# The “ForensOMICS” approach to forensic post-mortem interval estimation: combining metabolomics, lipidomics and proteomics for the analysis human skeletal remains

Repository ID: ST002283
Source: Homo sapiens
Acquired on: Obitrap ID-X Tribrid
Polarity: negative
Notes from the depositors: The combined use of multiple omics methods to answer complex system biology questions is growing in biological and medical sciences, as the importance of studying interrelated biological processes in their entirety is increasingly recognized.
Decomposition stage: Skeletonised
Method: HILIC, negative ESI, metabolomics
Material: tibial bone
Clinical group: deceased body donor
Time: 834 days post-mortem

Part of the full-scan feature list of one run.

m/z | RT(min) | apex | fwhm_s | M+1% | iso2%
571.495 | 8.05 | 1.5e5 | 3 | 33 | 29
654.565 | 8.05 | 3.8e4 | 6 | - | -
886.574 | 8.05 | 3.7e4 | 6 | 58 | -
886.749 | 8.06 | 1.1e5 | 5 | 64 | 31
581.432 | 8.07 | 7.1e4 | 5 | 35 | 29
591.460 | 8.07 | 7.0e4 | 9 | 53 | -
705.438 | 8.07 | 3.8e4 | 5 | 67 | -
619.524 | 8.07 | 3.5e4 | 6 | - | -
690.389 | 8.07 | 2.8e4 | 17 | - | -
608.451 | 8.07 | 2.8e4 | 5 | - | -
856.603 | 8.09 | 4.1e4 | 4 | 40 | -
618.520 | 8.10 | 1.1e5 | 5 | - | -
650.366 | 8.10 | 6.3e4 | 10 | 47 | -
645.539 | 8.10 | 5.6e4 | 6 | - | -
845.414 | 8.10 | 4.4e4 | 41 | 82 | -
634.539 | 8.10 | 4.2e4 | 4 | - | -
742.531 | 8.10 | 3.5e4 | 9 | 48 | -
620.519 | 8.10 | 3.4e4 | 3 | - | -
665.578 | 8.10 | 3.4e4 | 6 | - | -
610.539 | 8.12 | 7.0e4 | 18 | - | -
582.507 | 8.12 | 5.3e4 | 6 | 35 | -
801.570 | 8.12 | 4.9e4 | 6 | - | -
589.518 | 8.12 | 4.7e4 | 7 | 34 | -
572.479 | 8.12 | 3.4e4 | 6 | - | -
1177.283 | 8.13 | 1.4e5 | 5 | 68 | -
1190.275 | 8.13 | 6.9e4 | 4 | 78 | 94
574.847 | 8.13 | 3.3e4 | 7 | - | -
1165.255 | 8.15 | 1.2e5 | 5 | 68 | 51
1163.256 | 8.15 | 7.9e4 | 5 | 105 | -
635.535 | 8.15 | 2.9e4 | 8 | - | -
664.510 | 8.16 | 9.8e4 | 4 | 35 | -
631.601 | 8.16 | 3.5e4 | 3 | - | -
561.346 | 8.16 | 2.9e4 | 27 | - | -
588.895 | 8.17 | 1.0e5 | 145 | - | -
731.540 | 8.17 | 5.0e4 | 5 | - | -
545.313 | 8.17 | 4.3e4 | 48 | - | -
700.444 | 8.17 | 3.1e4 | 13 | - | -
626.534 | 8.18 | 7.3e4 | 6 | - | -
616.505 | 8.18 | 5.5e4 | 5 | - | -
756.549 | 8.19 | 8.1e4 | 5 | 38 | -
790.403 | 8.19 | 2.9e4 | 73 | - | -
730.537 | 8.20 | 7.4e4 | 6 | - | -
721.410 | 8.20 | 5.9e4 | 69 | - | -
821.624 | 8.20 | 3.7e4 | 5 | - | -
658.560 | 8.20 | 2.9e4 | 3 | - | -
640.550 | 8.21 | 5.0e4 | 6 | 54 | -
574.495 | 8.22 | 1.3e5 | 5 | 36 | 35
959.336 | 8.22 | 5.9e4 | 5 | 53 | -
962.675 | 8.22 | 4.3e4 | 5 | - | -
627.533 | 8.22 | 3.7e4 | 8 | - | -
491.445 | 8.22 | 3.6e4 | 5 | 49 | -
591.495 | 8.22 | 2.9e4 | 5 | - | -
617.509 | 8.22 | 2.9e4 | 4 | - | -
512.876 | 8.22 | 2.9e4 | 13 | - | -
377.243 | 8.23 | 3.3e4 | 27 | - | -
534.282 | 8.23 | 3.2e4 | 33 | - | -
549.523 | 8.24 | 1.2e5 | 12 | 52 | -
599.318 | 8.24 | 4.9e4 | 5 | - | -
1014.705 | 8.24 | 4.5e4 | 9 | 86 | -
600.319 | 8.24 | 3.2e4 | 5 | - | -
624.864 | 8.24 | 3.2e4 | 23 | - | -
612.510 | 8.24 | 2.9e4 | 6 | - | -
563.339 | 8.25 | 1.3e5 | 5 | 46 | 16
609.344 | 8.25 | 7.5e4 | 6 | 56 | -
600.510 | 8.25 | 3.7e4 | 7 | - | -
737.591 | 8.25 | 1.3e5 | 5 | 57 | 17
781.579 | 8.25 | 1.1e5 | 5 | 52 | 29
897.627 | 8.26 | 7.9e4 | 4 | - | -
771.552 | 8.26 | 3.9e4 | 5 | 56 | 51
748.429 | 8.26 | 3.6e4 | 11 | - | -
770.794 | 8.26 | 2.7e4 | 24 | - | -
832.604 | 8.27 | 1.0e5 | 6 | 67 | -
848.642 | 8.27 | 3.2e4 | 6 | 76 | -
394.261 | 8.28 | 1.4e5 | 90 | - | -
763.607 | 8.29 | 1.2e5 | 5 | 57 | 20
939.599 | 8.29 | 7.3e4 | 5 | 69 | -
809.613 | 8.29 | 4.6e4 | 12 | 54 | -
799.426 | 8.29 | 4.1e4 | 8 | - | -
1007.587 | 8.29 | 3.7e4 | 4 | - | -
900.589 | 8.29 | 2.9e4 | 5 | - | -
933.583 | 8.29 | 2.9e4 | 6 | 79 | -
775.572 | 8.30 | 7.7e4 | 4 | 54 | 21
988.690 | 8.30 | 4.5e4 | 6 | - | -
575.538 | 8.31 | 9.8e4 | 7 | 44 | -
747.426 | 8.31 | 4.8e4 | 35 | - | -
793.597 | 8.31 | 4.7e4 | 6 | 54 | -
483.326 | 8.32 | 1.4e5 | 124 | - | -
991.631 | 8.33 | 1.0e5 | 6 | 72 | 33
845.628 | 8.33 | 6.4e4 | 6 | 54 | 39
914.609 | 8.33 | 3.0e4 | 12 | - | -
672.575 | 8.33 | 3.0e4 | 7 | - | -
1053.599 | 8.33 | 2.8e4 | 6 | 83 | -
1059.616 | 8.34 | 4.7e4 | 5 | - | -
733.438 | 8.34 | 4.4e4 | 39 | - | -
795.632 | 8.34 | 3.1e4 | 2 | - | -
740.601 | 8.34 | 2.8e4 | 3 | - | -
734.520 | 8.34 | 2.8e4 | 5 | - | -
377.299 | 8.35 | 3.8e4 | 417 | - | -
723.406 | 8.36 | 3.6e4 | 34 | - | -
701.591 | 8.37 | 8.8e4 | 5 | 64 | -
643.374 | 8.37 | 5.3e4 | 75 | - | -
858.618 | 8.37 | 4.9e4 | 7 | 48 | -
815.584 | 8.37 | 4.3e4 | 5 | 41 | -
725.606 | 8.37 | 4.1e4 | 5 | 56 | -
844.632 | 8.37 | 3.8e4 | 15 | - | -
739.535 | 8.37 | 3.2e4 | 16 | - | -
661.399 | 8.37 | 2.9e4 | 34 | - | -
819.611 | 8.37 | 2.7e4 | 6 | 74 | -
897.627 | 8.38 | 1.6e5 | 6 | 49 | 22
965.615 | 8.38 | 5.0e4 | 6 | 77 | -
628.550 | 8.38 | 4.9e4 | 7 | - | -
959.598 | 8.38 | 3.6e4 | 4 | - | -
1033.602 | 8.38 | 3.3e4 | 4 | - | -
841.472 | 8.38 | 3.0e4 | 21 | - | -
519.388 | 8.39 | 5.3e4 | 65 | - | -
894.651 | 8.40 | 2.9e4 | 11 | - | -
737.591 | 8.41 | 9.0e4 | 5 | 50 | -
618.520 | 8.41 | 3.8e4 | 5 | - | -
377.243 | 8.41 | 3.6e4 | 13 | - | -
763.607 | 8.42 | 1.4e5 | 5 | 48 | 13
536.197 | 8.42 | 3.7e4 | 29 | - | -
691.596 | 8.43 | 9.1e4 | 5 | 40 | -
733.609 | 8.43 | 7.0e4 | 5 | 49 | 45
811.624 | 8.43 | 3.7e4 | 5 | - | -
759.577 | 8.43 | 3.0e4 | 5 | - | -
615.530 | 8.43 | 2.8e4 | 7 | - | -
598.539 | 8.44 | 1.0e5 | 5 | 35 | -
588.510 | 8.44 | 5.7e4 | 4 | 56 | -
775.552 | 8.44 | 3.2e4 | 5 | 54 | -
739.622 | 8.45 | 3.7e4 | 7 | - | -
446.261 | 8.45 | 3.1e4 | 22 | - | -
491.316 | 8.45 | 2.9e4 | 4 | - | -
789.622 | 8.46 | 1.2e5 | 5 | 54 | -
631.345 | 8.46 | 5.6e4 | 57 | - | -
709.361 | 8.46 | 5.0e4 | 15 | - | -
752.409 | 8.46 | 3.6e4 | 22 | - | -
377.248 | 8.46 | 2.7e4 | 12 | - | -
798.423 | 8.47 | 5.2e4 | 28 | - | -
395.264 | 8.47 | 3.4e4 | 36 | - | -
720.407 | 8.48 | 1.1e5 | 58 | - | -
757.617 | 8.48 | 1.0e5 | 5 | 50 | -
599.327 | 8.48 | 3.9e4 | 19 | - | -
718.364 | 8.48 | 2.8e4 | 18 | - | -
767.578 | 8.49 | 3.3e4 | 26 | - | -
858.572 | 8.49 | 2.8e4 | 28 | - | -
1034.732 | 8.50 | 4.7e4 | 6 | 49 | -
641.573 | 8.51 | 9.6e4 | 4 | 41 | 31
661.523 | 8.51 | 7.1e4 | 5 | - | -
668.591 | 8.51 | 5.9e4 | 6 | 51 | -
375.255 | 8.51 | 3.0e4 | 99 | - | -
862.658 | 8.52 | 9.6e4 | 5 | 56 | 21
733.552 | 8.52 | 8.9e4 | 13 | 63 | 60
926.782 | 8.52 | 6.8e4 | 5 | 56 | -
832.657 | 8.53 | 3.4e4 | 4 | - | -
608.524 | 8.53 | 2.9e4 | 3 | - | -
637.586 | 8.54 | 6.5e4 | 4 | 36 | -
800.622 | 8.55 | 7.9e4 | 5 | 56 | -
741.565 | 8.55 | 6.9e4 | 9 | 47 | -
732.552 | 8.55 | 5.3e4 | 5 | - | -
776.605 | 8.55 | 4.0e4 | 3 | - | -
763.679 | 8.55 | 2.8e4 | 7 | - | -
644.460 | 8.56 | 1.0e5 | 5 | 46 | 81
1166.051 | 8.56 | 9.2e4 | 4 | 81 | 61
704.547 | 8.56 | 7.6e4 | 6 | 50 | -
676.516 | 8.56 | 5.8e4 | 5 | 37 | -
623.517 | 8.56 | 5.2e4 | 6 | 50 | -
722.522 | 8.56 | 5.0e4 | 5 | - | -
918.649 | 8.56 | 4.8e4 | 6 | 64 | -
598.852 | 8.56 | 3.6e4 | 6 | - | -
740.497 | 8.56 | 2.8e4 | 5 | - | -
689.565 | 8.57 | 3.4e4 | 6 | - | -
668.498 | 8.57 | 2.9e4 | 5 | - | -
654.566 | 8.58 | 1.2e5 | 5 | 51 | -
564.533 | 8.58 | 5.5e4 | 5 | 50 | -
852.653 | 8.58 | 3.6e4 | 9 | - | -
614.828 | 8.58 | 3.2e4 | 5 | - | -
740.563 | 8.58 | 2.9e4 | 5 | - | -
662.547 | 8.59 | 1.4e5 | 5 | 39 | 35
848.590 | 8.59 | 3.7e4 | 4 | - | -
832.449 | 8.59 | 3.6e4 | 42 | - | -
543.439 | 8.59 | 3.5e4 | 6 | - | -
790.476 | 8.59 | 2.9e4 | 56 | - | -
676.563 | 8.60 | 9.8e4 | 6 | 48 | -
994.593 | 8.60 | 7.1e4 | 5 | 44 | -
857.670 | 8.60 | 6.1e4 | 6 | - | -
644.536 | 8.60 | 6.0e4 | 5 | 48 | -
622.539 | 8.60 | 4.6e4 | 5 | 56 | -
988.576 | 8.60 | 3.7e4 | 4 | - | -
686.591 | 8.61 | 1.6e5 | 6 | 55 | -
749.603 | 8.61 | 8.0e4 | 4 | 37 | 52
760.570 | 8.61 | 3.5e4 | 14 | - | -
703.581 | 8.61 | 3.1e4 | 3 | - | -
875.682 | 8.62 | 8.7e4 | 6 | - | -
911.643 | 8.62 | 4.9e4 | 7 | 60 | -
857.556 | 8.62 | 3.1e4 | 15 | - | -
652.542 | 8.63 | 7.9e4 | 10 | - | -
811.567 | 8.63 | 4.7e4 | 13 | 58 | -
565.517 | 8.63 | 3.2e4 | 3 | - | -
858.670 | 8.63 | 3.0e4 | 7 | - | -
826.638 | 8.64 | 4.8e4 | 6 | - | -
923.713 | 8.64 | 3.0e4 | 15 | - | -
645.616 | 8.65 | 1.5e5 | 5 | 45 | 14
662.571 | 8.65 | 1.4e5 | 11 | 46 | -
1178.773 | 8.65 | 3.0e4 | 4 | 59 | -
530.865 | 8.65 | 2.8e4 | 19 | - | -
550.859 | 8.65 | 2.8e4 | 26 | - | -
630.808 | 8.65 | 2.7e4 | 47 | - | -
979.627 | 8.65 | 2.7e4 | 3 | - | -
653.545 | 8.66 | 1.5e5 | 6 | 41 | -
750.532 | 8.66 | 8.5e4 | 5 | 48 | 21
677.617 | 8.66 | 4.6e4 | 11 | 59 | -
797.397 | 8.66 | 4.4e4 | 20 | - | -
914.780 | 8.66 | 3.6e4 | 4 | - | -
775.553 | 8.66 | 2.9e4 | 7 | - | -
769.252 | 8.67 | 4.3e4 | 4 | - | -
356.279 | 8.67 | 9.0e4 | 5 | 32 | -
776.551 | 8.67 | 3.4e4 | 8 | 55 | -
885.627 | 8.68 | 5.3e4 | 5 | 53 | -
949.730 | 8.68 | 3.9e4 | 15 | - | -
700.411 | 8.68 | 3.2e4 | 90 | - | -
758.613 | 8.68 | 3.1e4 | 5 | - | -
893.664 | 8.68 | 3.0e4 | 4 | - | -
894.651 | 8.68 | 2.8e4 | 27 | - | -
688.586 | 8.69 | 1.2e5 | 9 | - | -
685.422 | 8.69 | 8.2e4 | 91 | - | -
678.557 | 8.69 | 7.3e4 | 10 | - | -
944.662 | 8.69 | 7.3e4 | 5 | 64 | -
705.575 | 8.69 | 3.3e4 | 14 | - | -
1045.699 | 8.69 | 3.1e4 | 4 | - | -
690.389 | 8.69 | 2.9e4 | 6 | - | -
1152.759 | 8.69 | 2.8e4 | 4 | - | -
866.645 | 8.70 | 1.2e5 | 5 | - | -
762.454 | 8.70 | 8.8e4 | 76 | - | -
679.561 | 8.70 | 6.4e4 | 12 | - | -
770.567 | 8.71 | 7.5e4 | 5 | 56 | -
784.586 | 8.72 | 1.5e5 | 5 | 46 | 17
670.596 | 8.72 | 1.3e5 | 5 | 52 | -
733.589 | 8.72 | 6.9e4 | 8 | 48 | -
830.578 | 8.72 | 3.7e4 | 4 | - | -
974.729 | 8.73 | 8.2e4 | 11 | 72 | -
813.589 | 8.73 | 5.3e4 | 5 | - | -
591.533 | 8.74 | 1.1e5 | 6 | 45 | -
377.243 | 8.74 | 3.7e4 | 43 | - | -
1159.723 | 8.74 | 2.8e4 | 6 | - | -
846.619 | 8.76 | 8.9e4 | 6 | 52 | 30
494.203 | 8.76 | 6.4e4 | 5 | 31 | -
643.569 | 8.76 | 3.7e4 | 6 | - | -
611.522 | 8.77 | 5.0e4 | 5 | 46 | -
565.518 | 8.78 | 1.4e5 | 5 | 37 | -
614.526 | 8.78 | 6.8e4 | 6 | 54 | 43
703.562 | 8.78 | 5.3e4 | 3 | 37 | -
632.536 | 8.78 | 5.2e4 | 6 | 56 | -
914.604 | 8.78 | 5.1e4 | 5 | - | -
713.591 | 8.78 | 4.8e4 | 3 | 48 | -
370.158 | 8.78 | 2.8e4 | 21 | - | -
624.555 | 8.79 | 1.4e5 | 5 | 43 | -
732.437 | 8.79 | 1.2e5 | 74 | - | -
642.565 | 8.79 | 8.0e4 | 5 | - | -
673.391 | 8.79 | 6.2e4 | 97 | - | -
803.602 | 8.79 | 5.7e4 | 3 | - | -
742.618 | 8.79 | 4.4e4 | 5 | 45 | -
641.545 | 8.79 | 4.0e4 | 4 | - | -
785.648 | 8.79 | 2.8e4 | 5 | 73 | -
698.583 | 8.80 | 1.2e5 | 6 | - | -
725.603 | 8.80 | 4.6e4 | 5 | 60 | -
680.543 | 8.80 | 3.5e4 | 5 | - | -
732.589 | 8.80 | 3.3e4 | 7 | - | -
491.248 | 8.80 | 2.8e4 | 9 | - | -
441.279 | 8.81 | 4.7e4 | 15 | - | -
700.583 | 8.81 | 4.1e4 | 6 | - | -
872.679 | 8.82 | 4.8e4 | 6 | 76 | -
629.545 | 8.83 | 1.3e5 | 5 | 32 | -
743.580 | 8.83 | 1.2e5 | 5 | 51 | -
726.532 | 8.83 | 7.0e4 | 5 | 68 | -
846.664 | 8.84 | 1.4e5 | 7 | 51 | 19
672.568 | 8.84 | 9.4e4 | 5 | - | -
699.586 | 8.84 | 5.1e4 | 6 | - | -
705.534 | 8.84 | 4.6e4 | 5 | 49 | -
634.820 | 8.84 | 4.5e4 | 22 | - | -
682.596 | 8.85 | 1.6e5 | 5 | 41 | 12
1084.708 | 8.85 | 9.5e4 | 5 | 80 | 36
723.532 | 8.85 | 9.0e4 | 5 | 52 | -
712.607 | 8.85 | 5.7e4 | 5 | 46 | -
1006.692 | 8.85 | 5.7e4 | 5 | 64 | 53
822.610 | 8.85 | 5.4e4 | 26 | - | -
562.821 | 8.85 | 3.2e4 | 14 | - | -
1152.695 | 8.85 | 3.0e4 | 4 | 81 | -
626.545 | 8.86 | 1.1e5 | 5 | 37 | 20
646.552 | 8.86 | 9.8e4 | 5 | 49 | 40
673.570 | 8.86 | 7.2e4 | 5 | 56 | -
702.578 | 8.86 | 5.4e4 | 5 | 51 | -
789.473 | 8.86 | 4.0e4 | 40 | - | -
362.939 | 8.87 | 7.0e4 | 219 | - | -
515.894 | 8.87 | 3.3e4 | 47 | - | -
770.556 | 8.87 | 2.9e4 | 5 | - | -
395.907 | 8.87 | 2.8e4 | 92 | - | -
886.459 | 8.88 | 4.9e4 | 19 | - | -
636.821 | 8.88 | 3.4e4 | 22 | - | -
1058.692 | 8.89 | 7.9e4 | 5 | - | -
638.571 | 8.89 | 4.7e4 | 5 | - | -
879.552 | 8.89 | 3.2e4 | 54 | - | -
814.638 | 8.89 | 2.8e4 | 5 | - | -
751.407 | 8.90 | 7.0e4 | 20 | - | -
980.676 | 8.90 | 6.0e4 | 6 | 55 | 37
973.661 | 8.91 | 3.3e4 | 28 | - | -
878.552 | 8.92 | 6.4e4 | 22 | - | -
674.394 | 8.92 | 3.4e4 | 47 | - | -
775.485 | 8.93 | 5.5e4 | 50 | - | -
641.545 | 8.93 | 5.4e4 | 5 | - | -
764.453 | 8.93 | 5.4e4 | 90 | - | -
763.457 | 8.93 | 5.3e4 | 90 | - | -
958.676 | 8.93 | 5.3e4 | 3 | 42 | -
676.562 | 8.93 | 5.2e4 | 5 | - | -
887.462 | 8.93 | 4.0e4 | 8 | - | -
738.532 | 8.93 | 3.4e4 | 3 | - | -
782.563 | 8.93 | 2.8e4 | 6 | - | -
881.663 | 8.94 | 4.6e4 | 6 | 81 | -
654.565 | 8.94 | 4.5e4 | 6 | - | -
1191.589 | 8.94 | 4.4e4 | 7 | 66 | -
739.535 | 8.94 | 3.8e4 | 13 | - | -
833.450 | 8.94 | 2.8e4 | 24 | - | -
686.591 | 8.95 | 8.6e4 | 6 | 55 | -
744.632 | 8.95 | 3.5e4 | 6 | - | -
644.536 | 8.95 | 3.4e4 | 3 | - | -
1055.616 | 8.96 | 9.1e4 | 6 | 53 | 24
931.615 | 8.96 | 5.1e4 | 6 | - | -
685.571 | 8.96 | 4.7e4 | 5 | - | -
858.573 | 8.96 | 4.0e4 | 18 | - | -
655.567 | 8.96 | 3.9e4 | 6 | - | -
1051.603 | 8.96 | 3.6e4 | 6 | 71 | 65
1119.591 | 8.96 | 3.4e4 | 4 | - | -
550.497 | 8.96 | 3.3e4 | 3 | - | -
847.643 | 8.97 | 1.5e5 | 5 | - | -
1061.633 | 8.97 | 1.3e5 | 5 | 51 | 20
987.629 | 8.97 | 1.2e5 | 5 | 68 | 20
797.648 | 8.97 | 8.4e4 | 5 | 50 | -
849.643 | 8.97 | 8.2e4 | 6 | 37 | -
1129.620 | 8.97 | 7.8e4 | 5 | 52 | -
1123.603 | 8.97 | 7.6e4 | 5 | 43 | -
734.564 | 8.97 | 4.3e4 | 7 | - | -
874.661 | 8.97 | 3.5e4 | 5 | - | -
1197.607 | 8.97 | 3.3e4 | 5 | - | -
666.558 | 8.97 | 3.3e4 | 9 | - | -
971.648 | 8.97 | 3.0e4 | 4 | - | -
910.639 | 8.97 | 2.9e4 | 2 | - | -
863.767 | 8.98 | 1.5e5 | 5 | 60 | 22
915.629 | 8.98 | 7.9e4 | 6 | 56 | 47
983.616 | 8.98 | 5.3e4 | 6 | 58 | 50
876.674 | 8.99 | 1.1e5 | 5 | - | -
612.554 | 8.99 | 8.7e4 | 5 | - | -
676.586 | 8.99 | 7.0e4 | 6 | 50 | -
761.569 | 8.99 | 6.6e4 | 5 | 57 | -
909.637 | 8.99 | 3.0e4 | 4 | - | -
765.622 | 9.00 | 1.2e5 | 5 | 53 | -
848.646 | 9.00 | 1.0e5 | 6 | - | -
650.570 | 9.00 | 6.4e4 | 7 | 44 | -
811.627 | 9.00 | 3.3e4 | 5 | 42 | -
733.562 | 9.01 | 7.5e4 | 7 | - | -
691.390 | 9.01 | 6.7e4 | 7 | 52 | -
1159.723 | 9.01 | 5.6e4 | 5 | 71 | -
961.613 | 9.02 | 9.0e4 | 5 | 66 | 24
1035.617 | 9.02 | 8.9e4 | 5 | 54 | -
640.542 | 9.02 | 3.6e4 | 6 | - | -
821.628 | 9.03 | 1.2e5 | 6 | 38 | 53
769.620 | 9.03 | 1.0e5 | 5 | 55 | -
1029.600 | 9.03 | 7.1e4 | 5 | 55 | -
889.614 | 9.03 | 6.5e4 | 7 | 59 | 43
1103.605 | 9.03 | 4.8e4 | 5 | 59 | -
1165.575 | 9.03 | 3.5e4 | 5 | 54 | -
1097.587 | 9.04 | 4.8e4 | 6 | 69 | -
1056.731 | 9.04 | 3.4e4 | 5 | 80 | -
1171.592 | 9.04 | 2.8e4 | 4 | - | -
771.631 | 9.05 | 6.1e4 | 7 | 60 | -
577.554 | 9.05 | 6.0e4 | 11 | 48 | -
957.601 | 9.05 | 3.7e4 | 5 | - | -
883.687 | 9.05 | 3.5e4 | 7 | 66 | -
519.476 | 9.05 | 3.2e4 | 5 | - | -
551.539 | 9.06 | 1.3e5 | 5 | 31 | -
626.570 | 9.06 | 4.3e4 | 5 | - | -
659.632 | 9.06 | 4.1e4 | 5 | 45 | -
684.611 | 9.07 | 9.7e4 | 5 | 62 | -
700.607 | 9.08 | 1.3e5 | 6 | 54 | 14
690.578 | 9.08 | 8.1e4 | 5 | 28 | 32
746.519 | 9.08 | 3.7e4 | 5 | 63 | -
799.603 | 9.08 | 2.9e4 | 5 | - | -
729.622 | 9.09 | 4.5e4 | 5 | - | -
747.605 | 9.09 | 3.6e4 | 6 | - | -
838.614 | 9.09 | 2.8e4 | 28 | - | -
446.261 | 9.10 | 2.8e4 | 20 | - | -
771.669 | 9.10 | 7.4e4 | 4 | 50 | -
951.746 | 9.11 | 1.0e5 | 7 | 64 | 22
656.581 | 9.11 | 1.0e5 | 5 | 42 | -
529.460 | 9.11 | 5.4e4 | 5 | 43 | -
748.616 | 9.11 | 3.2e4 | 8 | - | -
646.552 | 9.13 | 5.9e4 | 5 | 47 | -
785.648 | 9.14 | 8.2e4 | 5 | 50 | -
758.649 | 9.14 | 4.8e4 | 5 | 52 | -
359.261 | 9.14 | 3.3e4 | 52 | - | -
972.694 | 9.14 | 4.8e4 | 4 | - | -
383.144 | 9.14 | 2.7e4 | 25 | - | -
